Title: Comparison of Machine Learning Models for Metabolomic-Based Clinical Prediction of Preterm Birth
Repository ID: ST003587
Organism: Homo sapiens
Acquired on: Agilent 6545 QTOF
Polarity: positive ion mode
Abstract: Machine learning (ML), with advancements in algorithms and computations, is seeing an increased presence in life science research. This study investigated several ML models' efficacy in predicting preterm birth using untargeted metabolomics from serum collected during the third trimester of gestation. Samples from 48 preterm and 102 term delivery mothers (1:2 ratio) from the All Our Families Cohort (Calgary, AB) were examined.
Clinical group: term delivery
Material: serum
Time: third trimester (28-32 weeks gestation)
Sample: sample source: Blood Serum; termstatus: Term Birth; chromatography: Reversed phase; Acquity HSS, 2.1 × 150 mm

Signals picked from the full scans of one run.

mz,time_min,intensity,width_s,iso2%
253.140,4.78,2.6e3,7,-
525.739,4.78,2.0e3,4,-
363.477,4.78,1.2e3,3,-
782.944,4.78,8.0e2,11,-
580.259,4.78,7.3e2,3,-
495.276,4.78,6.9e2,4,-
536.730,4.78,6.6e2,3,-
834.497,4.78,2.0e3,12,-
382.484,4.78,1.1e3,3,-
831.478,4.78,1.0e3,12,-
400.159,4.78,8.6e2,7,-
405.758,4.78,8.3e2,10,-
573.222,4.78,8.3e2,4,-
544.712,4.78,7.9e2,3,-
637.280,4.78,6.7e2,3,-
917.027,4.78,6.5e2,13,-
126.091,4.79,5.1e3,3,-
251.175,4.79,4.6e3,3,-
255.120,4.79,3.2e3,5,-
554.249,4.79,1.7e3,3,-
839.481,4.79,1.4e3,11,-
132.039,4.79,1.2e3,3,-
126.593,4.79,8.3e2,3,-
111.525,4.79,7.9e2,4,-
209.115,4.79,3.0e3,6,-
355.135,4.79,2.1e3,5,-
121.089,4.79,1.7e3,3,-
231.098,4.79,1.0e3,6,-
698.404,4.79,8.1e2,13,-
726.413,4.79,7.1e2,11,-
791.997,4.80,1.1e3,5,-
261.069,4.80,9.3e2,3,-
642.869,4.80,7.1e2,12,-
587.335,4.80,6.4e2,11,-
655.278,4.81,2.7e3,4,-
449.837,4.81,1.5e3,3,-
345.150,4.81,1.3e3,4,-
674.252,4.81,1.0e3,4,-
227.087,4.81,9.9e2,10,-
838.478,4.81,7.2e2,16,-
666.270,4.81,3.2e3,4,-
161.057,4.81,2.4e3,3,-
792.198,4.81,1.0e3,5,-
886.010,4.81,1.0e3,10,-
432.707,4.81,9.8e2,3,-
189.050,4.81,7.8e2,3,-
269.135,4.82,3.8e3,5,-
306.205,4.82,2.1e3,3,-
391.192,4.82,1.3e3,6,-
791.797,4.82,1.0e3,5,-
414.234,4.82,9.3e2,18,-
685.102,4.82,6.8e2,4,-
677.260,4.82,6.5e2,3,-
112.533,4.82,6.4e2,4,-
864.407,4.82,1.7e3,3,-
260.138,4.82,1.0e3,3,-
565.225,4.82,7.4e2,3,-
110.060,4.82,6.6e2,4,-
252.127,4.82,6.2e2,14,-
165.088,4.83,3.1e3,3,-
197.078,4.83,2.1e3,4,-
122.059,4.83,2.0e3,4,-
215.125,4.83,1.1e3,5,-
257.099,4.83,9.3e2,5,-
580.345,4.83,8.8e2,4,-
197.115,4.83,7.6e2,6,-
249.109,4.83,4.1e3,3,-
676.668,4.83,1.3e3,3,-
895.014,4.83,1.1e3,11,-
240.128,4.83,1.0e3,3,-
613.338,4.84,1.3e3,3,-
195.118,4.84,1.3e3,7,-
958.572,4.84,1.1e3,17,-
318.164,4.84,9.8e2,4,-
942.045,4.84,8.9e2,11,-
421.239,4.84,4.3e3,5,-
123.080,4.84,2.3e3,4,-
95.085,4.84,1.4e3,4,-
233.114,4.84,1.4e3,6,-
212.126,4.84,1.2e3,9,-
894.013,4.84,7.3e2,14,-
837.481,4.84,6.8e2,17,-
203.065,4.84,6.7e2,7,-
201.111,4.85,1.5e3,4,-
950.548,4.85,1.1e3,11,-
151.075,4.85,8.8e2,4,-
109.101,4.85,7.4e2,9,-
297.180,4.86,3.5e3,4,-
538.808,4.86,1.2e3,14,-
941.544,4.86,1.2e3,14,-
224.126,4.86,7.4e2,4,-
753.937,4.86,6.9e2,11,-
247.055,4.86,3.1e3,5,-
157.085,4.86,2.3e3,5,-
323.122,4.86,1.5e3,4,-
788.465,4.86,1.3e3,15,-
97.065,4.86,1.2e3,5,-
137.059,4.86,7.8e2,4,-
957.571,4.87,2.2e3,16,-
273.130,4.87,2.0e3,4,-
